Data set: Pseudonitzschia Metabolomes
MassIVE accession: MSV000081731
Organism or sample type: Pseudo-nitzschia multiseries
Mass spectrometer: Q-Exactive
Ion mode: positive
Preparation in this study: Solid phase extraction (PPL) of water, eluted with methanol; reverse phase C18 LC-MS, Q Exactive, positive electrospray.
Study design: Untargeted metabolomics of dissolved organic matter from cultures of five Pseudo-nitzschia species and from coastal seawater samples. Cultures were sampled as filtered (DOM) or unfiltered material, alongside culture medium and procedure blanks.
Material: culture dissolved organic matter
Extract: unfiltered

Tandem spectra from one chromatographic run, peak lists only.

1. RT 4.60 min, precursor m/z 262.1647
mz 109.0652 intens 51; mz 121.1009 intens 54; mz 125.0964 intens 45; mz 135.0690 intens 60; mz 146.0602 intens 50; mz 149.0961 intens 61; mz 173.0822 intens 65; mz 174.0903 intens 46; mz 181.0860 intens 58; mz 182.8094 intens 60; mz 185.0803 intens 53; mz 202.1230 intens 51; mz 221.0779 intens 86; mz 224.1402 intens 64; mz 227.0930 intens 76; mz 227.1290 intens 96; mz 244.0603 intens 50; mz 244.0987 intens 100; mz 244.1695 intens 50

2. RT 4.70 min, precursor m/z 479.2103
mz 78.9876 intens 4; mz 111.9284 intens 3; mz 173.0965 intens 4; mz 215.1040 intens 4; mz 355.1166 intens 5; mz 421.2054 intens 25; mz 458.2547 intens 4; mz 461.1438 intens 6; mz 479.2071 intens 100

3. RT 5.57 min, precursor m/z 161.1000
mz 91.0544 intens 3; mz 105.0700 intens 4; mz 119.0857 intens 7; mz 127.0412 intens 4; mz 133.0649 intens 89; mz 133.1014 intens 2; mz 136.0464 intens 15; mz 138.0342 intens 3; mz 143.0855 intens 3; mz 145.0517 intens 4; mz 161.0963 intens 100

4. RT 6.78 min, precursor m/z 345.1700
mz 109.0652 intens 10; mz 119.0860 intens 6; mz 133.1016 intens 10; mz 137.0596 intens 20; mz 145.1015 intens 6; mz 149.0599 intens 21; mz 159.1172 intens 16; mz 161.0966 intens 10; mz 173.0972 intens 6; mz 187.1124 intens 11; mz 211.1122 intens 14; mz 229.1227 intens 18; mz 245.0815 intens 11; mz 253.1588 intens 17; mz 257.1183 intens 14; mz 285.1491 intens 6; mz 285.1846 intens 10; mz 289.1436 intens 11; mz 299.1634 intens 12; mz 327.1594 intens 44; mz 327.1955 intens 13; mz 345.1681 intens 100

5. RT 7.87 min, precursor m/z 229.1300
mz 129.0700 intens 71; mz 151.1120 intens 3; mz 167.0854 intens 5; mz 184.1124 intens 100; mz 185.1157 intens 4; mz 202.1232 intens 4; mz 211.1250 intens 7; mz 229.1335 intens 18

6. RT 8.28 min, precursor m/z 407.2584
mz 81.0702 intens 13; mz 93.0700 intens 19; mz 95.0493 intens 26; mz 105.0701 intens 16; mz 107.0856 intens 13; mz 119.0858 intens 16; mz 121.1012 intens 6; mz 123.0806 intens 13; mz 143.0857 intens 15; mz 145.1014 intens 16; mz 147.0805 intens 13; mz 151.0753 intens 12; mz 159.1173 intens 13; mz 165.0914 intens 14; mz 169.1015 intens 10; mz 171.1169 intens 15; mz 173.0967 intens 6; mz 183.1172 intens 10; mz 199.1116 intens 12; mz 203.1437 intens 13; mz 207.1379 intens 6; mz 407.2536 intens 100

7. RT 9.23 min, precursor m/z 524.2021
mz 104.1071 intens 1; mz 184.0735 intens 2; mz 214.1593 intens 11; mz 216.1756 intens 1; mz 228.1747 intens 2; mz 229.1828 intens 18; mz 242.1903 intens 2; mz 256.2061 intens 8; mz 270.2211 intens 1; mz 298.2525 intens 1; mz 338.2831 intens 1; mz 382.2754 intens 1; mz 396.2920 intens 1; mz 524.2026 intens 100

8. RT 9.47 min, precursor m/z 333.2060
mz 93.0702 intens 7; mz 105.0702 intens 9; mz 107.0853 intens 9; mz 109.0650 intens 13; mz 119.0857 intens 8; mz 121.1015 intens 12; mz 123.0805 intens 7; mz 125.0964 intens 5; mz 133.1014 intens 6; mz 149.0965 intens 100; mz 156.0362 intens 6; mz 157.1015 intens 10; mz 171.1173 intens 8; mz 189.1275 intens 9; mz 197.1327 intens 11; mz 215.1438 intens 9; mz 245.1869 intens 8; mz 255.1746 intens 18; mz 270.2795 intens 11; mz 273.1463 intens 6; mz 315.1942 intens 13; mz 333.2045 intens 87

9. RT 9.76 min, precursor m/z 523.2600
mz 117.0548 intens 51; mz 139.0368 intens 7; mz 176.9926 intens 11; mz 195.0032 intens 100; mz 269.0388 intens 2; mz 311.2578 intens 12; mz 329.2688 intens 5; mz 333.2400 intens 4; mz 351.2515 intens 5; mz 369.2621 intens 7; mz 523.2647 intens 54

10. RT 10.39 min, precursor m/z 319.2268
mz 81.0701 intens 7; mz 93.0698 intens 4; mz 95.0858 intens 5; mz 107.0855 intens 4; mz 109.1012 intens 7; mz 119.0855 intens 4; mz 121.1011 intens 4; mz 123.0802 intens 5; mz 123.1170 intens 3; mz 133.1010 intens 3; mz 147.1170 intens 6; mz 149.0958 intens 5; mz 151.1117 intens 4; mz 165.1276 intens 7; mz 173.1328 intens 3; mz 185.1327 intens 3; mz 191.1427 intens 8; mz 199.1481 intens 4; mz 255.2114 intens 15; mz 273.2216 intens 20; mz 301.2143 intens 6; mz 319.2253 intens 100

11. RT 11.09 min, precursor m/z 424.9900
mz 87.0390 intens 6; mz 95.0858 intens 11; mz 107.0855 intens 6; mz 121.1012 intens 6; mz 237.2999 intens 5; mz 296.3711 intens 5; mz 424.9946 intens 100

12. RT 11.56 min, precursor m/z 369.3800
mz 324.3263 intens 100; mz 369.3844 intens 59
